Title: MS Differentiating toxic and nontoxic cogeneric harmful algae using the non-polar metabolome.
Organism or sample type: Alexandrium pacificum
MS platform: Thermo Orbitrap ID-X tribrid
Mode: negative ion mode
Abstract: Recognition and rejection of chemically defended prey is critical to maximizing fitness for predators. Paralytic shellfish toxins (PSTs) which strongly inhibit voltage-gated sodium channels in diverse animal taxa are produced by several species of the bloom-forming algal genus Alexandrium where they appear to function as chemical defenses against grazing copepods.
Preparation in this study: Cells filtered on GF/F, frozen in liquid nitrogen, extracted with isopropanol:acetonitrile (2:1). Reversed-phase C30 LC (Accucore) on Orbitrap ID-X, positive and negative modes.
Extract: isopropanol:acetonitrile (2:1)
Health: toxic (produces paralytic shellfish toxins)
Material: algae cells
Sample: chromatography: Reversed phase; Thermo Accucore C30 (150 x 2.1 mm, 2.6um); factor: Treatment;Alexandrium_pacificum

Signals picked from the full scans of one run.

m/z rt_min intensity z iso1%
825.443 2.47 1.8e5 - -
1860.093 2.47 1.7e5 1 117
465.302 2.47 1.7e5 - -
817.420 2.47 1.5e5 - -
929.542 2.47 1.4e5 2 135
455.014 2.47 1.2e5 - -
755.470 2.48 6.4e5 1 31
622.372 2.48 3.5e5 1 34
842.422 2.48 3.4e5 - -
865.543 2.48 2.6e5 - -
613.411 2.48 2.4e5 - -
809.553 2.48 2.1e5 1 49
842.528 2.48 2.0e5 - -
899.517 2.48 1.8e5 1 61
683.416 2.49 6.6e5 1 46
808.477 2.49 3.3e5 1 49
485.349 2.49 2.4e5 - -
848.553 2.49 2.2e5 - -
845.472 2.49 2.0e5 1 60
409.273 2.49 1.3e5 - -
872.574 2.49 1.3e5 - -
774.457 2.49 1.1e5 - -
701.402 2.50 5.1e5 1 34
657.375 2.50 3.9e5 1 56
755.404 2.50 1.8e5 1 43
932.590 2.50 1.7e5 1 70
654.377 2.50 1.6e5 - -
396.218 2.50 1.5e5 - -
635.431 2.50 1.1e5 - -
897.570 2.51 6.8e5 1 53
631.396 2.51 6.1e5 1 38
742.444 2.51 3.8e5 1 52
744.454 2.51 3.0e5 1 36
913.601 2.51 2.3e5 1 38
421.309 2.51 1.8e5 - -
192.989 2.51 1.2e5 - -
797.394 2.51 1.1e5 - -
726.435 2.51 1.0e5 - -
564.354 2.52 6.1e5 1 31
789.492 2.52 5.8e5 1 48
311.259 2.52 4.1e5 - -
1062.925 2.52 4.1e5 1 28
765.435 2.52 3.2e5 1 47
431.338 2.52 2.6e5 - -
661.435 2.52 2.4e5 - -
518.327 2.52 2.1e5 - -
667.421 2.52 2.0e5 - -
881.636 2.52 1.9e5 - -
513.381 2.52 1.7e5 - -
568.466 2.52 1.6e5 - -
962.637 2.52 1.6e5 1 63
469.030 2.52 1.4e5 - -
866.547 2.52 1.4e5 - -
429.322 2.52 1.3e5 - -
156.066 2.52 1.2e5 - -
387.026 2.52 1.2e5 - -
527.339 2.53 6.7e5 1 32
735.451 2.53 4.9e5 1 55
517.310 2.53 4.9e5 1 44
641.315 2.53 3.4e5 1 38
423.348 2.53 3.3e5 1 31
555.329 2.53 3.3e5 - -
581.329 2.53 2.9e5 - -
778.457 2.53 2.9e5 - -
995.192 2.53 2.9e5 - -
657.354 2.53 2.7e5 - -
632.302 2.53 2.2e5 - -
895.553 2.53 2.1e5 - -
1109.170 2.53 1.8e5 - -
432.333 2.53 1.7e5 - -
200.859 2.53 1.5e5 - -
521.328 2.53 1.5e5 - -
679.443 2.53 1.3e5 - -
815.508 2.53 1.3e5 - -
241.011 2.53 1.2e5 - -
308.998 2.53 1.2e5 - -
488.266 2.53 1.2e5 - -
951.553 2.54 6.8e5 1 48
772.454 2.54 5.1e5 1 60
961.582 2.54 4.0e5 1 59
299.099 2.54 3.1e5 - -
491.411 2.54 2.2e5 - -
772.501 2.54 1.6e5 1 53
546.345 2.54 1.4e5 - -
341.004 2.54 1.3e5 - -
978.572 2.54 1.2e5 - -
805.478 2.55 6.7e5 1 38
577.395 2.55 4.0e5 1 28
1029.569 2.55 3.1e5 1 63
525.381 2.55 2.5e5 - -
855.595 2.55 2.2e5 1 52
671.391 2.55 2.0e5 - -
535.402 2.55 2.0e5 - -
1137.586 2.55 1.8e5 1 68
684.451 2.55 1.8e5 1 66
684.476 2.55 1.6e5 - -
599.370 2.55 1.6e5 - -
1665.957 2.55 1.5e5 - -
617.390 2.55 1.3e5 - -
892.580 2.55 1.3e5 - -
